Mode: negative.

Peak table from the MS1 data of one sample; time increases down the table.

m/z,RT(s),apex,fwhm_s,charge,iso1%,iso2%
174.869,722,1.4e1,5,-,-,-
136.893,723,1.4e1,14,-,-,-
118.899,723,3.1e0,4,-,-,-
102.950,723,2.4e1,7,-,-,-
170.834,724,1.0e1,6,-,-,-
486.284,724,8.1e0,4,-,-,-
134.991,724,5.1e0,5,-,-,-
172.834,724,1.5e1,3,-,-,-
207.840,724,1.0e1,5,-,-,-
134.987,724,7.1e0,13,-,-,-
134.894,725,2.7e1,5,-,-,-
199.850,725,2.2e1,5,-,-,-
172.867,725,1.5e1,3,-,-,-
127.939,725,7.6e0,3,-,-,-
297.149,726,1.1e1,7,-,-,-
227.791,726,4.1e0,3,-,-,-
405.267,726,2.6e1,10,-,-,-
127.868,726,1.2e1,6,-,-,-
216.856,727,1.2e1,5,-,-,-
664.622,727,3.0e0,4,-,-,-
125.929,727,2.6e1,15,-,-,-
485.281,727,2.4e1,4,-,-,-
144.921,727,1.7e1,18,-,-,-
172.837,727,1.5e1,4,-,-,-
160.840,728,9.1e0,3,-,-,-
118.985,728,4.1e0,5,-,-,-
117.929,729,3.8e1,22,-,-,-
145.932,729,1.1e1,7,-,-,-
172.864,730,2.0e1,3,-,-,-
190.935,730,6.1e0,3,-,-,-
272.789,730,1.6e1,7,-,-,-
127.874,730,1.5e1,6,-,-,-
146.937,730,1.4e1,8,-,-,-
151.881,731,4.1e0,5,-,-,-
112.982,731,1.4e1,4,-,-,-
161.864,731,1.2e1,3,-,-,-
114.933,732,1.6e1,8,-,-,-
122.897,732,4.1e0,6,-,-,-
118.989,733,8.1e0,4,-,-,-
309.171,734,7.1e0,4,-,-,-
164.838,734,6.1e0,4,-,-,-
126.936,734,5.1e0,4,-,-,-
112.989,734,1.2e1,4,-,-,-
201.864,734,5.1e0,5,-,-,-
174.869,735,1.7e1,7,-,-,-
145.935,735,1.2e1,2,-,-,-
183.016,735,9.1e0,5,-,-,-
123.901,735,5.1e0,3,-,-,-
110.942,735,4.1e0,4,-,-,-
173.869,735,1.5e1,6,-,-,-
137.900,735,4.7e0,6,-,-,-
118.900,736,9.8e0,4,-,-,-
136.895,737,1.8e1,6,-,-,-
134.893,737,4.0e1,13,-,-,-
127.874,737,1.4e1,5,-,-,-
102.949,738,3.1e1,26,-,-,-
188.857,738,7.1e0,6,-,-,-
198.868,738,5.1e0,4,-,-,-
297.788,738,4.1e0,3,-,-,-
174.872,739,1.6e1,5,-,-,-
405.268,739,1.9e1,5,-,-,-
218.869,739,7.2e0,7,-,-,-
118.997,739,6.1e0,4,-,-,-
171.886,740,5.1e0,4,-,-,-
146.939,740,1.3e1,13,-,-,-
134.898,741,3.3e1,5,-,-,-
129.927,741,3.0e0,6,-,-,-
127.871,741,1.6e1,11,-,-,-
306.768,741,4.1e0,3,-,-,-
174.869,742,1.2e1,4,-,-,-
195.809,742,1.1e1,3,-,-,-
168.838,743,1.0e1,7,-,-,-
161.868,743,1.0e1,5,-,-,-
118.902,743,6.1e0,3,-,-,-
405.278,744,2.0e1,6,-,-,-
173.874,744,1.7e1,8,-,-,-
206.975,744,1.3e1,6,-,-,-
325.192,744,7.2e0,5,-,-,-
485.292,744,1.3e1,3,-,-,-
142.945,745,5.1e0,5,-,-,-
136.894,745,2.2e1,7,-,-,-
125.877,745,1.9e1,5,-,-,-
170.836,745,1.8e1,7,-,-,-
118.934,745,1.1e1,6,-,-,-
170.832,746,1.7e1,7,-,-,-
153.869,746,8.5e0,7,-,-,-
103.920,747,1.0e1,6,-,-,-
113.926,747,8.2e0,4,-,-,-
270.803,748,6.4e0,4,-,-,-
311.169,749,4.1e1,11,-,-,-
134.897,749,3.0e1,4,-,-,-
144.923,749,1.8e1,14,-,-,-
190.856,749,5.1e0,5,-,-,-
199.851,749,3.1e1,11,-,-,-
134.986,749,8.1e0,3,-,-,-
125.927,750,2.3e1,17,-,-,-
183.017,750,1.1e1,6,-,-,-
169.874,750,4.1e0,6,-,-,-
485.289,750,1.5e1,3,-,-,-
195.809,750,1.1e1,5,-,-,-
206.983,751,8.9e0,3,-,-,-
420.792,751,6.1e0,2,-,-,-
218.869,751,5.1e0,6,-,-,-
174.867,752,2.7e1,5,-,-,-
134.894,752,3.5e1,7,-,-,-
103.923,752,1.4e1,7,-,-,-
161.870,752,9.0e0,4,-,-,-
233.160,752,4.6e0,3,-,-,-
229.809,753,7.1e0,2,-,-,-
167.858,753,4.1e0,5,-,-,-
216.856,754,1.7e1,11,-,-,-
200.855,754,1.4e1,6,-,-,-
141.867,754,5.1e0,5,-,-,-
137.010,755,3.1e1,19,-,-,-
172.832,755,1.6e1,4,-,-,-
197.810,755,1.3e1,7,-,-,-
127.874,755,1.0e1,4,-,-,-
164.840,755,5.1e0,4,-,-,-
199.856,756,2.5e1,8,-,-,-
170.834,756,1.4e1,6,-,-,-
265.148,756,1.1e1,2,-,-,-
112.987,756,9.7e0,18,-,-,-
325.185,757,1.1e1,10,-,-,-
476.187,757,7.1e0,5,-,-,-
118.928,758,1.7e1,5,-,-,-
126.928,759,5.9e0,4,-,-,-
210.829,759,5.0e0,5,-,-,-
154.874,759,3.0e0,6,-,-,-
134.898,760,2.7e1,2,-,-,-
102.951,760,2.4e1,10,-,-,-
206.970,760,1.2e1,5,-,-,-
135.893,760,9.6e0,3,-,-,-
160.841,761,1.0e1,9,-,-,-
312.178,761,7.1e0,3,-,-,-
142.940,761,7.1e0,4,-,-,-
117.928,762,4.4e1,33,-,-,-
134.895,762,3.5e1,7,-,-,-
128.928,762,1.1e1,4,-,-,-
158.942,762,6.3e0,5,-,-,-
155.870,762,5.1e0,5,-,-,-
174.867,763,1.5e1,10,-,-,-
182.864,763,5.1e0,3,-,-,-
173.872,763,9.7e0,5,-,-,-
485.283,764,3.0e1,10,-,-,-
125.873,764,1.9e1,17,-,-,-
144.924,764,1.9e1,15,-,-,-
197.859,764,1.2e1,8,-,-,-
113.926,764,1.0e1,5,-,-,-
114.933,764,1.9e1,4,-,-,-
118.991,764,4.1e0,3,-,-,-
491.680,764,3.0e0,5,-,-,-
135.896,765,7.1e0,6,-,-,-
202.938,765,3.0e0,5,-,-,-
102.944,765,2.8e1,9,-,-,-
118.931,765,1.1e1,5,-,-,-
134.990,765,8.1e0,6,-,-,-
200.858,766,1.6e1,7,-,-,-
170.840,766,1.4e1,4,-,-,-
153.869,766,1.1e1,4,-,-,-
183.013,766,8.1e0,6,-,-,-
155.866,766,7.1e0,3,-,-,-
199.852,767,3.1e1,7,-,-,-
309.176,767,2.3e1,9,-,-,-
172.865,767,2.0e1,7,-,-,-
128.928,768,9.1e0,5,-,-,-
190.927,768,6.1e0,4,-,-,-
313.097,768,6.1e0,5,-,-,-
114.936,769,1.6e1,3,-,-,-
186.867,769,6.1e0,5,-,-,-
232.819,769,4.1e0,4,-,-,-
125.925,769,1.9e1,5,-,-,-
113.928,769,9.1e0,3,-,-,-
145.932,769,8.1e0,9,-,-,-
208.822,769,7.4e0,4,-,-,-
101.934,770,1.5e1,5,-,-,-
135.899,770,9.1e0,4,-,-,-
122.898,770,7.1e0,6,-,-,-
104.929,770,4.1e0,6,-,-,-
485.278,771,2.9e1,5,-,-,-
173.873,771,1.3e1,5,-,-,-
146.930,771,1.3e1,5,-,-,-
162.840,772,9.1e0,3,-,-,-
197.809,772,1.3e1,10,-,-,-
112.985,772,1.0e1,6,-,-,-
146.938,773,1.7e1,7,-,-,-
172.826,773,1.0e1,5,-,-,-
176.863,773,9.1e0,7,-,-,-
142.944,773,6.1e0,8,-,-,-
423.246,774,4.1e0,6,-,-,-
153.869,775,8.4e0,5,-,-,-
120.905,775,5.1e0,4,-,-,-
216.848,776,1.5e1,5,-,-,-
187.852,776,1.3e1,3,-,-,-
129.931,776,8.1e0,6,-,-,-
119.907,776,3.0e0,5,-,-,-
136.894,777,2.0e1,15,-,-,-
113.919,778,6.1e0,5,-,-,-
123.905,778,5.1e0,5,-,-,-
102.946,778,2.5e1,4,-,-,-
173.867,778,1.5e1,6,-,-,-
